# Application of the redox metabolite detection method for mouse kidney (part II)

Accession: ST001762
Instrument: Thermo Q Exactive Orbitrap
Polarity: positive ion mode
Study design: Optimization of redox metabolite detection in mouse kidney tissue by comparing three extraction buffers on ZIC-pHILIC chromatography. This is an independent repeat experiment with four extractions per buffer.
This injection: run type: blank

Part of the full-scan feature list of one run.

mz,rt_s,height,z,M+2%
340.882,1070,2.0e4,-,-
125.060,1070,1.9e4,-,-
159.113,1070,1.6e4,-,-
471.883,1072,2.9e4,-,-
260.149,1072,2.6e4,-,-
392.287,1072,2.5e4,-,-
278.941,1072,2.2e4,-,-
162.076,1072,2.1e4,-,-
332.185,1072,1.8e4,-,-
181.122,1073,3.0e4,-,-
347.981,1073,2.9e4,-,-
204.123,1073,2.6e4,-,-
260.911,1073,2.4e4,-,-
217.107,1073,2.2e4,-,-
140.107,1075,3.0e4,-,-
173.017,1075,2.2e4,-,-
236.164,1075,2.2e4,-,-
224.164,1075,2.0e4,-,-
280.983,1076,3.4e4,-,-
304.936,1078,2.6e4,-,-
218.864,1078,2.2e4,-,-
394.839,1078,2.2e4,-,-
142.086,1079,3.1e4,-,-
241.190,1079,2.7e4,-,-
122.096,1079,2.6e4,-,-
124.097,1079,2.6e4,-,-
175.119,1079,2.3e4,-,-
329.955,1081,2.9e4,-,-
396.915,1081,2.6e4,-,-
496.870,1081,2.4e4,-,-
313.175,1081,2.2e4,-,-
193.159,1081,2.0e4,-,-
196.955,1081,1.9e4,-,-
174.985,1082,2.8e4,-,-
224.881,1082,2.5e4,-,-
275.956,1082,2.3e4,-,-
112.095,1082,1.9e4,-,-
413.884,1084,3.3e4,-,-
217.191,1084,2.9e4,-,-
339.131,1084,2.2e4,-,-
